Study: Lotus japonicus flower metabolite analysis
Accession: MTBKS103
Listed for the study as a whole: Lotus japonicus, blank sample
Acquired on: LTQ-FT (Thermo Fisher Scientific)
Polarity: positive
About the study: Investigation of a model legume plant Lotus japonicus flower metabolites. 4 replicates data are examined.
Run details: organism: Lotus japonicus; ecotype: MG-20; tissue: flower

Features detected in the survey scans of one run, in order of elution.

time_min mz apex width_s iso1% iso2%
27.81 580.333 1.8e4 9 - -
27.82 578.159 3.1e4 16 - -
27.82 488.219 4.7e4 8 - -
27.83 207.161 1.5e5 4 - -
27.83 391.284 3.5e4 14 - -
27.84 510.291 5.9e4 7 30 -
27.84 507.317 3.6e4 5 - -
27.84 929.461 3.4e4 4 - -
27.84 911.450 2.7e4 4 - -
27.85 624.290 3.1e4 6 - -
27.85 1252.644 5.1e4 7 - -
27.85 1006.581 3.4e4 5 - -
27.87 542.354 4.0e4 5 - -
27.87 624.791 2.0e4 4 - -
27.88 958.427 2.5e4 8 - -
27.88 1251.639 6.6e4 7 - -
27.88 466.301 2.7e4 7 - -
27.90 974.389 1.1e5 5 46 -
27.90 249.206 9.4e4 13 - -
27.93 457.207 6.1e4 8 - -
27.93 474.234 5.7e4 10 - -
27.94 985.263 8.1e4 6 51 -
27.94 528.302 7.8e4 10 - -
27.94 515.116 6.9e4 7 - -
27.94 1007.245 3.4e4 5 57 -
27.96 1075.348 3.2e4 16 - -
27.96 538.192 2.9e4 5 - -
27.97 388.256 5.9e4 2 - -
27.97 279.155 3.5e4 4 - -
27.97 533.259 2.1e4 3 - -
27.97 449.108 7.0e4 9 - -
27.97 793.199 3.7e4 5 - -
27.99 262.130 1.3e5 3 - -
27.99 239.149 1.1e5 3 - -
27.99 277.140 5.6e4 3 - -
27.99 955.253 9.9e4 7 48 -
27.99 977.233 3.9e4 5 - -
27.99 498.291 2.1e4 5 - -
27.99 294.260 1.6e4 4 - -
28.00 328.232 1.5e5 12 - -
28.00 436.291 1.2e5 8 21 -
28.00 508.182 2.5e4 7 - -
28.00 529.305 1.6e4 4 - -
28.02 419.264 5.7e4 8 - -
28.02 763.188 3.6e4 5 - -
28.02 938.367 3.6e4 6 - -
28.02 1076.352 2.0e4 12 - -
28.02 1056.430 1.9e4 4 - -
28.02 349.183 1.9e4 6 - -
28.03 925.242 9.8e4 6 43 -
28.03 249.206 8.5e4 15 - -
28.03 485.106 6.9e4 9 - -
28.03 1039.274 3.0e4 5 - -
28.05 476.249 7.9e4 8 25 -
28.05 594.313 5.8e4 8 - -
28.05 947.224 3.8e4 5 - -
28.05 303.155 2.2e4 39 - -
28.06 261.131 2.2e4 9 - -
28.08 277.138 5.4e4 3 - -
28.08 283.176 5.0e4 3 - -
28.08 644.350 6.2e4 7 - -
28.08 1122.505 5.1e4 7 50 -
28.08 439.265 3.2e4 6 - -
28.09 627.323 5.7e4 7 - -
28.09 422.239 3.6e4 10 - -
28.09 1042.394 2.1e4 7 - -
28.11 1115.530 8.4e4 9 56 -
28.11 1128.395 5.4e4 12 63 -
28.12 1093.359 3.3e4 8 75 -
28.12 498.291 2.3e4 17 - -
28.12 466.302 1.5e4 5 - -
28.14 1207.578 5.5e4 8 61 -
28.14 1119.562 5.2e4 10 - -
28.16 957.508 1.6e4 6 - -
28.17 266.233 1.2e5 19 16 -
28.17 542.354 5.0e4 8 31 -
28.17 560.235 3.9e4 8 - -
28.17 665.282 3.7e4 6 - -
28.17 1273.586 3.7e4 9 - -
28.17 525.328 2.9e4 6 - -
28.17 294.260 1.6e4 18 - -
28.19 600.359 4.2e4 8 - -
28.19 583.333 3.1e4 7 - -
28.19 1120.564 2.9e4 9 - -
28.19 570.240 2.6e4 7 - -
28.20 240.181 2.8e4 4 - -
28.20 1274.590 2.7e4 6 - -
28.20 1105.546 2.3e4 7 - -
28.21 627.335 2.6e4 4 - -
28.22 1105.581 2.3e4 6 - -
28.22 601.364 1.8e4 4 - -
28.22 680.314 1.7e4 6 - -
28.23 945.341 9.5e4 7 55 -
28.23 980.378 8.9e4 7 54 -
28.23 1106.546 1.3e4 5 - -
28.25 1091.565 2.4e4 6 - -
28.25 285.210 1.6e4 10 - -
28.26 584.338 2.8e4 5 - -
28.26 1262.619 1.8e4 5 - -
28.26 1028.487 1.7e4 23 - -
28.28 249.206 7.6e4 5 - -
28.29 449.108 7.4e4 6 - -
28.31 1237.588 6.4e4 14 67 -
28.31 637.141 2.6e4 6 - -
28.32 1231.576 2.2e4 4 - -
28.32 1130.412 1.3e4 5 - -
28.34 451.254 4.9e4 6 - -
28.35 416.286 1.4e4 5 - -
28.35 266.233 1.2e5 11 - -
28.35 1122.504 3.3e4 6 - -
28.35 436.291 2.2e4 5 - -
28.35 301.140 1.9e4 16 - -
28.35 560.234 1.5e4 4 - -
28.37 1245.593 1.4e5 7 62 23
28.37 936.351 1.9e4 6 - -
28.37 1099.537 1.7e4 4 - -
28.38 279.155 5.8e4 3 - -
28.38 594.313 7.0e4 8 31 -
28.38 609.146 1.5e4 7 - -
28.40 266.233 1.1e5 11 - -
28.40 1261.532 1.4e4 8 - -
28.41 487.216 8.1e4 6 - -
28.41 295.267 3.9e4 32 - -
28.41 820.455 2.0e4 6 - -
28.41 463.124 1.5e4 7 - -
28.41 329.237 1.4e4 8 - -
28.43 465.233 5.5e4 8 - -
28.43 447.223 5.2e4 6 - -
28.43 256.176 3.0e4 34 - -
28.43 510.291 1.4e4 4 - -
28.44 277.139 2.3e4 5 - -
28.44 1136.519 1.7e4 5 - -
28.46 285.209 8.4e4 3 - -
28.46 631.798 2.7e4 7 - -
28.47 600.360 1.3e5 7 28 -
28.47 583.333 9.0e4 7 25 -
28.49 1105.545 3.3e4 9 53 -
28.52 239.149 1.6e4 12 - -
28.52 347.160 1.5e4 10 - -
28.53 887.202 5.2e4 8 - -
28.53 349.184 1.6e4 15 - -
28.55 262.128 1.3e5 3 - -
28.55 647.271 2.8e4 8 - -
28.55 287.055 2.6e4 7 - -
28.56 888.205 2.9e4 4 - -
28.56 261.131 2.7e4 15 - -
28.56 455.095 2.0e4 8 - -
28.58 552.244 2.6e4 6 - -
28.58 1009.262 2.4e4 7 - -
28.58 967.325 1.9e4 5 - -
28.58 301.140 1.6e4 4 - -
28.61 626.303 3.6e4 6 - -
28.61 503.192 2.8e4 6 - -
28.61 980.491 1.8e4 4 - -
28.63 1337.640 1.3e5 8 65 33
28.63 249.206 8.0e4 10 - -
28.63 943.528 2.2e4 6 - -
28.63 1028.486 1.9e4 6 - -
28.64 271.188 3.2e4 6 - -
28.65 305.158 9.9e4 3 - -
28.66 754.329 3.7e4 6 - -
28.66 719.292 3.0e4 6 42 -
28.67 301.139 5.5e4 4 - -
28.67 224.186 2.3e4 5 - -
28.67 1134.543 2.0e4 6 - -
28.70 283.175 3.6e4 7 - -
28.70 578.159 4.5e4 84 - -
28.70 1133.539 3.9e4 7 - -
28.71 388.253 6.1e4 3 - -
28.72 252.217 4.3e4 19 - -
28.73 577.156 1.4e5 89 - -
28.73 596.170 3.7e4 76 - -
28.73 207.159 1.8e4 6 - -
28.75 668.277 3.9e4 7 - -
28.75 271.188 3.6e4 5 - -
28.75 1265.583 2.8e4 7 88 -
28.76 368.192 2.8e4 5 - -
28.76 1119.560 1.3e5 8 62 22
28.76 894.377 3.9e4 8 51 -
28.76 295.267 3.3e4 16 - -
28.76 593.317 2.9e4 8 - -
28.78 266.233 1.1e5 16 - -
28.78 522.255 5.1e4 8 - -
28.78 1105.581 4.7e4 6 53 -
28.78 240.181 2.6e4 5 - -
28.78 890.384 2.1e4 9 - -
28.78 579.171 1.4e4 14 - -
28.79 628.354 5.0e4 6 - -
28.82 1249.623 3.4e4 7 - -
28.84 595.166 1.2e5 84 - -
28.84 791.277 3.1e4 5 - -
28.84 826.314 2.9e4 7 - -
28.85 252.217 9.2e4 5 - -
28.85 481.337 2.6e4 7 - -
28.85 329.237 1.5e4 4 - -
28.87 416.287 2.9e4 4 - -
28.87 496.239 1.1e5 7 24 -
28.87 479.213 5.2e4 7 - -
28.88 678.152 3.4e4 2 - -
28.89 266.233 1.0e5 6 - -
28.89 224.186 7.0e4 6 - -
28.89 408.223 5.5e4 9 - -
28.90 207.159 5.1e4 4 - -
28.90 594.312 2.3e4 5 - -
28.90 663.267 1.5e4 9 - -
28.90 962.330 1.5e4 5 - -
28.92 303.155 2.1e4 18 - -
28.93 262.129 8.3e4 5 - -
28.93 224.186 8.2e4 7 - -
28.93 229.141 1.6e4 4 - -
28.95 634.141 2.7e4 4 - -
28.95 568.297 1.5e4 5 - -
28.96 579.170 2.8e4 2 - -
28.96 975.518 2.4e4 6 - -
28.96 528.211 2.3e4 6 - -
28.96 305.157 1.8e4 4 - -
28.97 285.211 4.0e4 3 - -
28.98 252.217 1.2e5 11 - -
28.98 1119.560 3.7e4 7 - -
28.98 543.357 1.8e4 7 - -
28.99 240.183 1.2e5 3 - -
28.99 295.266 6.0e4 3 - -
28.99 547.309 3.7e4 7 - -
28.99 507.317 3.2e4 8 - -
29.01 542.354 7.2e4 8 - -
29.04 240.181 1.4e5 3 - -
29.04 250.209 5.5e4 3 - -
29.05 527.337 2.4e4 4 - -
29.05 266.233 1.1e5 5 - -
29.05 249.206 7.8e4 11 - -
29.05 664.298 2.8e4 5 - -
29.05 522.291 1.6e4 4 - -
29.07 932.320 7.3e4 8 - -
29.07 897.283 6.5e4 9 51 -
29.07 628.354 1.9e4 7 - -
29.07 611.328 1.7e4 6 - -
29.07 301.139 1.7e4 17 - -
29.08 464.249 3.3e4 4 - -
29.08 279.155 1.7e4 12 - -
29.10 933.323 3.4e4 6 - -
29.10 285.210 1.6e4 5 - -
29.11 391.285 2.8e4 16 - -
29.13 285.210 3.1e4 2 - -
29.13 649.286 4.0e4 9 - -
29.13 535.275 2.6e4 8 - -
29.13 250.209 1.5e4 4 - -
29.14 579.135 2.1e4 5 - -
29.16 507.150 5.8e4 8 - -
29.16 641.375 5.3e4 7 - -
29.16 552.302 4.5e4 7 48 -
29.16 889.429 2.5e4 6 - -
29.16 207.159 2.0e4 4 - -
29.18 325.118 5.9e4 9 - -
29.18 224.186 2.9e4 6 - -
29.19 680.313 5.8e4 8 34 -
29.19 906.455 3.3e4 7 - -
29.19 551.140 3.0e4 6 - -
29.22 261.131 2.2e4 6 - -
29.22 267.236 1.7e4 20 - -
29.25 667.337 1.8e4 6 - -
29.25 250.209 1.4e4 10 - -
29.26 283.174 7.0e4 3 - -
29.26 262.127 6.3e4 3 - -
29.28 666.334 5.2e4 8 - -
29.28 252.217 5.2e4 22 - -
29.28 649.308 3.6e4 6 - -
29.28 305.157 1.8e4 12 - -
29.29 432.284 2.6e4 2 - -
29.30 266.233 1.1e5 14 - -
29.31 730.350 5.0e4 7 33 -
29.31 713.324 3.3e4 7 - -
29.31 224.186 1.9e4 6 - -
29.31 371.218 1.7e4 9 - -
29.31 303.155 1.5e4 8 - -
29.33 285.212 5.9e4 3 - -
29.33 345.231 2.8e4 4 - -
29.33 354.191 6.7e4 9 22 -
29.33 900.409 4.4e4 6 43 -
29.33 240.181 2.7e4 13 - -
29.33 934.335 2.1e4 6 - -
29.34 349.181 3.4e4 4 - -
29.34 249.206 7.7e4 7 - -
29.36 1128.394 2.7e4 9 51 -
29.39 285.209 5.2e4 4 - -
29.39 983.356 2.3e4 8 - -
29.39 447.206 2.1e4 6 - -
29.40 429.176 8.3e4 9 - -
29.40 239.149 1.4e4 24 - -
29.42 446.202 7.6e4 9 - -
29.42 918.491 1.9e4 23 - -
29.43 329.238 3.6e4 3 - -
29.43 430.179 3.0e4 5 - -
29.43 506.296 3.3e4 8 - -
29.45 333.115 3.1e4 3 - -
29.45 1018.392 1.7e4 10 - -
29.45 452.190 1.6e4 5 - -
29.45 266.233 1.2e5 12 - -
29.45 906.456 3.1e4 13 39 -
29.45 889.430 1.6e4 11 - -
29.47 505.265 1.9e4 6 - -
29.47 553.286 1.5e4 6 - -
29.48 344.228 4.4e4 15 - -
29.50 525.327 9.8e4 11 29 -
29.50 487.254 1.9e4 6 - -
29.50 561.161 1.8e4 52 - -
29.51 295.267 3.2e4 6 - -
29.53 249.206 6.9e4 13 - -
29.54 262.127 7.7e4 3 - -
29.54 579.171 1.7e4 43 - -
29.56 344.228 4.0e4 37 - -
29.56 1351.619 2.4e4 6 72 -
29.57 266.233 1.0e5 12 18 -
29.57 542.354 3.0e4 10 - -
29.59 547.145 2.0e4 6 - -
29.59 547.309 1.5e4 6 - -
29.60 285.208 7.1e4 3 - -
29.60 466.265 2.4e4 7 - -
29.62 262.127 5.7e4 2 - -
29.62 673.282 4.6e4 3 - -
29.62 294.260 1.9e4 13 - -
29.63 651.303 9.7e4 9 54 -
29.65 207.161 1.3e5 3 - -
29.65 1393.666 3.5e4 9 73 -
29.65 656.386 2.1e4 6 - -
29.68 388.252 6.2e4 3 - -
29.68 301.141 4.8e4 4 - -
29.68 1133.539 4.0e4 7 - -
29.69 207.158 1.3e5 3 - -
29.71 285.210 6.2e4 3 - -
29.73 744.380 1.7e4 7 - -
29.74 680.313 1.2e5 8 38 -
29.74 473.272 2.5e4 8 - -
29.74 267.236 1.4e4 14 - -
29.76 451.290 6.4e4 8 25 -
29.76 522.291 2.5e4 9 - -
29.77 388.254 3.2e4 5 - -
29.77 249.206 6.7e4 11 - -
29.77 262.129 1.4e4 11 - -
29.79 539.307 2.4e4 6 - -
29.79 256.175 2.0e4 11 - -
29.80 1191.581 2.3e4 5 - -
29.83 289.238 1.9e4 5 - -
29.83 1335.625 2.5e4 8 - -
29.86 1281.611 2.4e4 6 - -
29.88 207.159 1.3e5 3 - -
29.88 252.217 6.7e4 6 - -
29.89 266.233 7.9e4 4 - -
29.91 760.360 2.5e4 7 - -
29.93 294.260 1.9e4 9 - -
29.94 266.233 8.0e4 6 - -
29.94 256.175 1.7e4 14 - -
29.96 284.207 1.3e5 41 - -
29.97 279.156 4.3e4 3 - -
29.97 980.377 2.4e4 9 - -
30.00 267.236 1.7e4 9 - -
30.01 301.139 5.0e4 3 - -
30.01 305.173 2.7e4 2 - -
30.02 959.523 8.1e4 9 58 -
30.02 805.292 3.7e4 8 41 -
30.03 372.259 9.9e4 17 - -
30.03 305.157 5.0e4 3 - -
30.03 253.220 4.2e4 3 - -
30.03 388.255 3.9e4 3 - -
30.03 840.330 9.2e4 9 48 -
30.03 295.267 5.4e4 66 - -
30.03 614.275 3.7e4 7 - -
30.03 407.132 2.8e4 6 - -
30.03 664.188 2.2e4 8 - -
30.03 682.329 1.7e4 4 - -
30.05 285.211 3.7e4 3 - -
30.05 402.176 6.6e4 8 - -
30.06 488.286 2.9e4 7 - -
30.06 628.354 2.2e4 8 - -
30.09 638.245 3.7e4 9 42 -
30.09 969.382 1.7e4 6 - -
30.11 589.190 3.6e4 5 - -
30.11 329.236 2.7e4 4 - -
30.11 266.233 8.6e4 9 - -
30.11 744.402 6.9e4 8 36 -
30.11 252.217 6.6e4 8 - -
30.11 986.409 6.4e4 7 47 19
30.11 727.376 3.5e4 6 - -
30.12 333.144 4.9e4 3 - -
30.14 239.148 8.9e4 3 - -
30.14 567.338 2.7e4 9 - -
30.14 468.317 2.3e4 8 - -
30.14 256.176 1.9e4 6 - -
30.14 451.290 1.8e4 6 - -
30.17 252.217 6.6e4 4 - -
30.17 240.181 4.5e4 6 - -
30.18 416.287 5.4e4 3 - -
30.19 649.287 1.0e5 8 35 -
30.19 860.299 2.0e4 5 - -
30.19 584.365 1.4e4 7 - -
30.20 388.254 4.7e4 3 - -
30.20 504.281 6.4e4 9 29 -
30.23 285.208 7.3e4 3 - -
30.23 277.138 4.9e4 3 - -
30.23 317.188 3.7e4 3 - -
30.23 253.220 3.4e4 4 - -
